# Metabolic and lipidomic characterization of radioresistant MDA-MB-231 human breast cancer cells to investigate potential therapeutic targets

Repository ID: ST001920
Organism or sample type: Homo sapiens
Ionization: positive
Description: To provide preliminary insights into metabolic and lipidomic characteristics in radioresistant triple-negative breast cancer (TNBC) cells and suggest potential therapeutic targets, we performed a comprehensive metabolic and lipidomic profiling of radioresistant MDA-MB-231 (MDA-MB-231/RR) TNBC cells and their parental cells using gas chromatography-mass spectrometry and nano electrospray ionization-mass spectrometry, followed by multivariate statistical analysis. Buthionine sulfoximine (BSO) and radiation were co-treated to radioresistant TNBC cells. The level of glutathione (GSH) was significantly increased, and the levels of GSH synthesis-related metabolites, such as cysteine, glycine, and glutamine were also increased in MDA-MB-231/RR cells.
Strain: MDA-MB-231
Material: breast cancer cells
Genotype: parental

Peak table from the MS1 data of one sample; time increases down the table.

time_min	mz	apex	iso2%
0.97	985.3	2.5e4	-
0.97	703.4	2.1e4	-
0.97	704.1	2.0e4	-
0.97	1026.3	1.8e4	-
0.97	730.5	1.7e4	-
0.97	792.6	1.7e4	-
0.97	592.8	3.3e4	-
0.97	799.4	2.8e4	-
0.97	684.1	2.4e4	-
0.97	613.1	2.3e4	-
0.97	1056.5	1.9e4	-
0.97	1089.8	1.7e4	-
0.97	686.1	1.7e4	-
0.97	1036.8	1.6e4	-
0.98	789.9	2.6e4	-
0.98	640.8	1.9e4	-
0.98	616.8	1.6e4	-
0.98	1009.4	3.3e4	-
0.98	1037.4	2.5e4	-
0.98	945.0	1.8e4	-
0.98	633.0	1.7e4	-
0.98	615.0	2.5e4	-
0.98	823.0	2.3e4	-
0.98	625.6	2.1e4	-
0.98	735.6	2.0e4	-
0.98	836.5	1.8e4	-
0.98	611.9	2.5e4	-
0.98	747.8	1.7e4	-
0.98	748.5	2.4e4	-
0.98	704.4	2.3e4	-
0.98	792.5	1.9e4	-
0.98	629.0	1.6e4	-
0.99	1168.4	1.8e4	-
0.99	598.8	1.7e4	-
0.99	832.8	2.7e4	-
0.99	625.2	2.3e4	-
0.99	985.1	2.2e4	-
0.99	1039.8	2.0e4	-
0.99	1036.9	2.0e4	-
0.99	585.3	1.9e4	-
0.99	1084.1	1.6e4	-
0.99	823.4	2.2e4	-
0.99	799.7	2.7e4	-
0.99	790.2	2.5e4	-
0.99	617.1	2.2e4	-
0.99	735.5	2.1e4	-
0.99	828.6	1.7e4	-
0.99	768.5	2.4e4	-
0.99	585.2	2.3e4	-
0.99	721.4	2.3e4	-
0.99	734.1	2.2e4	-
0.99	747.5	2.0e4	-
0.99	795.8	1.9e4	-
0.99	676.3	1.7e4	-
1.00	576.2	2.6e4	-
1.00	1035.3	2.2e4	-
1.00	833.3	2.1e4	-
1.00	730.5	1.9e4	-
1.00	612.5	1.9e4	-
1.00	1039.1	1.7e4	-
1.00	564.3	2.4e4	-
1.00	612.8	2.1e4	-
1.00	532.4	1.7e4	-
1.00	797.4	1.7e4	-
1.00	1057.1	1.7e4	-
1.00	590.7	1.7e4	-
1.00	782.5	3.3e4	-
1.00	798.5	2.4e4	-
1.00	508.6	2.3e4	-
1.00	812.5	2.1e4	-
1.00	821.7	1.8e4	-
1.00	791.3	1.7e4	-
1.00	1014.4	3.3e4	-
1.00	794.6	2.3e4	-
1.00	631.0	1.8e4	-
1.00	766.4	1.6e4	-
1.00	797.4	2.5e4	-
1.00	814.6	2.3e4	-
1.00	796.8	1.9e4	-
1.00	1072.6	1.8e4	-
1.00	632.9	1.8e4	-
1.00	945.5	1.8e4	-
1.00	757.7	1.8e4	-
1.00	811.4	1.7e4	-
1.01	579.1	2.8e4	-
1.01	1010.1	2.7e4	-
1.01	812.5	2.1e4	-
1.01	580.0	2.0e4	-
1.01	596.1	2.0e4	-
1.01	628.0	1.8e4	-
1.01	623.5	1.8e4	-
1.01	688.2	1.7e4	-
1.01	791.9	1.6e4	-
1.01	627.0	2.6e4	-
1.01	832.5	2.3e4	-
1.01	830.9	1.9e4	-
1.01	685.1	1.8e4	-
1.01	575.6	2.0e4	-
1.01	1034.6	1.8e4	-
1.01	1034.6	1.7e4	-
1.01	806.2	1.7e4	-
1.01	1043.0	1.6e4	-
1.01	826.1	1.6e4	-
1.01	783.5	2.4e4	-
1.01	607.4	2.0e4	-
1.01	703.5	2.0e4	-
1.01	777.0	1.8e4	-
1.01	586.3	1.8e4	-
1.01	754.6	1.6e4	-
1.02	537.1	2.1e4	-
1.02	734.7	2.5e4	-
1.02	593.9	2.5e4	-
1.02	733.2	2.5e4	-
1.02	775.3	2.3e4	-
1.02	805.6	2.3e4	-
1.02	806.6	2.0e4	-
1.02	522.2	1.8e4	-
1.02	768.1	1.6e4	-
1.02	750.5	1.6e4	-
1.02	1043.7	1.6e4	-
1.02	596.0	2.4e4	-
1.02	824.0	2.1e4	-
1.02	744.6	1.8e4	-
1.02	612.5	1.8e4	-
1.02	896.0	2.7e4	-
1.02	768.5	2.5e4	-
1.02	895.9	2.2e4	-
1.02	832.4	1.8e4	-
1.02	623.0	1.7e4	-
1.02	616.4	1.7e4	-
1.02	776.0	1.6e4	-
1.02	1014.6	3.2e4	-
1.02	986.4	2.6e4	-
1.02	1058.3	2.3e4	-
1.02	831.9	2.1e4	-
1.03	819.9	3.3e4	-
1.03	596.3	1.8e4	-
1.03	585.4	1.7e4	-
1.03	783.4	2.3e4	-
1.03	808.5	2.2e4	-
1.03	685.2	1.9e4	-
1.03	811.4	1.9e4	-
1.03	820.5	3.0e4	-
1.03	508.7	2.9e4	-
1.03	822.8	1.9e4	-
1.03	735.5	1.8e4	-
1.03	770.4	1.8e4	-
1.03	1055.6	1.6e4	-
1.03	1169.3	1.6e4	-
1.03	1009.2	3.2e4	-
1.03	835.5	1.7e4	-
1.03	1085.6	1.6e4	-
1.03	813.4	1.6e4	-
1.03	592.7	2.8e4	-
1.03	576.2	2.7e4	-
1.03	704.5	2.1e4	-
1.03	614.7	1.9e4	-
1.03	944.1	1.7e4	-
1.03	687.1	1.7e4	-
1.03	687.2	1.7e4	-
1.04	578.1	2.9e4	-
1.04	684.3	2.5e4	-
1.04	577.2	2.4e4	-
1.04	598.9	2.2e4	-
1.04	614.2	2.1e4	-
1.04	943.7	1.7e4	-
1.04	616.0	1.7e4	-
1.04	1088.2	1.6e4	-
1.04	706.6	2.8e4	-
1.04	703.4	2.1e4	-
1.04	607.5	2.0e4	-
1.04	1035.5	1.8e4	-
1.04	1027.8	1.7e4	-
1.04	613.7	1.6e4	-
1.04	789.4	3.3e4	-
1.04	593.0	3.3e4	-
1.04	762.8	2.6e4	-
1.04	832.9	2.3e4	-
1.04	585.1	2.1e4	-
1.04	776.2	1.9e4	-
1.04	1041.4	1.8e4	-
1.04	1062.6	1.8e4	-
1.04	758.9	3.1e4	-
1.04	504.6	2.3e4	-
1.04	836.6	2.1e4	-
1.04	1168.7	1.9e4	-
1.04	1072.7	1.8e4	-
1.04	821.5	1.8e4	-
1.04	906.0	1.7e4	-
1.04	752.4	1.7e4	-
1.04	815.9	3.0e4	-
1.04	718.5	2.9e4	-
1.04	759.6	2.8e4	-
1.04	833.5	2.3e4	-
1.04	810.5	2.2e4	-
1.04	671.3	1.8e4	-
1.04	1168.4	1.7e4	-
1.05	985.3	2.8e4	-
1.05	641.0	2.4e4	-
1.05	624.8	2.3e4	-
